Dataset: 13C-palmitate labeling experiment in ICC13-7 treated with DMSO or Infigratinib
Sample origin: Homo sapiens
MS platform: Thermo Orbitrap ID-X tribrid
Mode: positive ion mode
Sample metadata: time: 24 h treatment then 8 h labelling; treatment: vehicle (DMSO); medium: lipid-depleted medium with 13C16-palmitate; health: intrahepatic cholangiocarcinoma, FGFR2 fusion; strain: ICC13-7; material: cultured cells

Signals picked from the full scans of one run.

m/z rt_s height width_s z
420.128 748 2.6e5 19 -
413.165 748 1.7e5 23 1
430.191 748 1.7e5 19 1
422.137 748 7.3e4 19 -
415.091 748 4.4e4 14 -
427.180 748 3.1e4 19 1
405.101 748 3.0e4 23 -
429.195 748 2.2e4 23 1
422.124 748 1.1e4 19 -
423.172 748 9.8e3 19 -
414.164 748 9.1e3 19 -
404.105 748 8.8e3 19 -
434.205 748 8.4e3 32 -
427.089 748 7.1e3 37 -
426.246 748 6.8e3 23 -
434.095 748 6.4e3 14 -
433.174 748 6.3e3 28 -
416.373 748 6.2e3 42 -
426.184 748 6.0e3 23 -
424.662 748 5.6e3 32 -
409.170 748 4.3e3 33 -
403.112 748 3.6e3 23 -
426.126 748 3.2e3 19 -
401.121 748 2.6e3 37 -
414.160 748 2.6e3 46 -
428.037 753 8.2e4 19 -
420.099 753 7.2e4 14 1
401.095 753 3.1e4 14 1
419.188 753 1.8e4 19 -
412.168 753 1.6e4 33 -
433.201 753 1.3e4 42 -
413.149 753 1.2e4 19 -
416.214 753 1.2e4 23 -
415.130 753 9.7e3 23 -
421.194 753 6.9e3 19 -
395.154 753 6.6e3 23 1
412.180 753 5.8e3 14 -
377.143 753 4.1e3 23 1
428.285 753 1.8e3 33 -
391.159 753 1.3e3 19 -
435.121 758 1.5e5 14 -
415.217 758 6.3e3 28 -
426.048 758 3.5e3 23 -
435.127 762 2.3e4 14 1
437.134 762 1.0e4 23 1
418.074 762 9.4e3 32 1
413.129 762 7.0e3 18 -
419.095 762 4.3e3 37 -
400.138 762 4.2e3 23 -
405.189 762 3.7e3 27 -
427.098 762 3.1e3 41 -
431.119 767 7.4e6 14 1
439.105 767 1.1e6 14 -
438.108 767 2.1e5 14 -
415.109 767 9.7e4 23 1
417.116 767 4.2e4 18 -
404.036 767 2.0e4 23 1
403.070 767 1.8e4 18 -
404.112 767 1.8e4 51 -
407.106 767 1.7e4 23 1
400.109 767 1.5e4 23 -
407.080 767 1.5e4 14 -
216.063 767 1.2e4 23 -
419.103 767 1.1e4 23 -
420.034 767 1.0e4 14 -
419.123 767 9.9e3 18 -
428.135 767 8.1e3 23 -
422.046 767 7.1e3 14 1
418.052 767 6.2e3 23 -
403.116 767 5.4e3 23 -
418.084 767 5.3e3 18 -
400.116 767 4.5e3 18 -
419.996 767 3.4e3 23 -
421.087 767 3.4e3 18 -
400.091 767 3.1e3 18 -
422.096 767 3.0e3 41 -
418.110 767 2.5e3 23 -
419.036 772 5.0e4 18 1
401.063 772 4.3e4 23 1
414.113 772 4.2e4 23 1
432.116 772 3.6e4 18 -
431.129 772 3.1e4 14 -
427.052 772 3.0e4 18 1
437.091 772 2.8e4 23 1
417.098 772 2.1e4 23 -
416.120 772 2.0e4 32 1
406.000 772 1.9e4 27 -
436.095 772 1.3e4 18 -
431.127 772 1.1e4 27 -
427.151 772 9.9e3 23 -
430.109 772 9.7e3 27 -
420.107 772 8.0e3 27 -
402.115 772 7.5e3 23 -
409.113 772 6.3e3 18 -
436.063 772 5.1e3 18 -
415.124 772 4.8e3 23 -
424.011 772 4.3e3 23 -
420.319 772 4.0e3 41 -
405.077 772 3.4e3 23 -
425.084 772 2.5e3 23 -
408.253 772 2.1e3 59 -
433.065 776 3.8e4 18 1
405.198 776 2.0e4 32 -
432.069 776 2.0e4 23 -
405.004 776 8.5e3 23 -
403.182 776 6.7e3 37 -
415.040 776 3.9e3 27 -
438.118 776 3.7e3 27 -
439.080 776 1.6e3 36 -
426.154 781 3.3e4 23 -
405.198 781 1.8e4 18 -
433.111 781 1.7e4 27 -
436.087 781 4.4e3 27 -
432.245 781 1.9e3 32 -
407.115 785 1.4e5 18 1
421.111 785 4.1e4 18 1
406.119 785 3.3e4 23 1
418.155 785 2.6e4 23 1
400.133 785 1.4e4 18 -
429.097 785 1.3e4 18 1
415.101 785 4.7e3 27 -
404.157 785 3.1e3 27 -
429.157 785 3.0e3 23 -
419.086 790 2.2e4 18 1
436.028 790 1.5e4 27 1
418.090 790 1.2e4 18 -
402.057 790 9.7e3 27 -
418.204 790 5.9e3 32 -
410.099 790 4.4e3 32 -
400.065 790 3.2e3 23 -
437.143 794 1.6e5 23 1
419.132 794 1.4e5 23 1
436.146 794 7.9e4 23 1
418.136 794 7.5e4 23 1
401.116 794 4.1e4 23 1
436.117 794 3.6e4 18 -
412.107 794 3.2e4 23 -
435.619 794 2.5e4 18 1
413.616 794 2.4e4 23 -
409.104 794 1.5e4 23 1
406.113 794 1.4e4 23 -
403.101 794 1.2e4 23 -
435.150 794 1.1e4 23 -
428.106 794 1.0e4 23 1
428.179 794 9.7e3 14 1
410.031 794 9.5e3 32 -
404.074 794 9.4e3 23 -
427.112 794 7.8e3 27 -
417.139 794 7.5e3 27 1
413.118 794 7.1e3 23 -
416.070 794 5.7e3 32 -
432.143 794 5.5e3 32 -
426.614 794 5.5e3 14 -
416.568 794 5.1e3 18 -
405.116 794 4.7e3 23 -
435.100 794 4.3e3 46 -
438.172 794 3.7e3 27 -
433.612 794 3.2e3 18 -
433.552 794 3.2e3 27 -
424.547 794 3.2e3 23 -
430.134 794 2.9e3 27 -
426.113 794 2.6e3 61 -
417.037 794 2.4e3 23 -
421.597 794 2.1e3 18 -
432.131 794 2.1e3 18 -
424.202 794 1.5e3 27 -
413.081 794 1.2e3 37 -
427.106 799 1.9e5 27 1
406.128 799 1.5e5 18 1
414.114 799 5.1e4 23 2
405.086 799 3.4e4 27 1
418.127 799 2.7e4 32 -
430.127 799 2.5e4 23 -
428.176 799 1.7e4 23 1
431.099 799 1.6e4 27 -
432.013 799 1.6e4 32 -
423.119 799 1.5e4 23 -
418.146 799 1.5e4 27 -
435.031 799 1.2e4 27 -
432.220 799 9.7e3 51 -
400.618 799 9.1e3 18 -
434.111 799 9.0e3 23 -
423.097 799 8.2e3 23 -
410.141 799 7.7e3 18 1
401.617 799 7.2e3 23 2
435.121 799 5.8e3 18 -
430.153 799 5.6e3 23 -
409.035 799 5.2e3 37 -
409.988 799 4.6e3 27 -
430.601 799 3.7e3 18 -
434.092 799 3.7e3 75 -
402.037 799 3.1e3 27 -
411.120 799 3.1e3 23 -
402.603 799 3.1e3 18 -
411.549 799 3.0e3 18 -
417.150 799 2.9e3 56 -
409.081 799 2.1e3 50 -
429.122 799 2.1e3 32 -
404.140 799 1.7e3 27 -
416.177 799 1.2e3 27 -
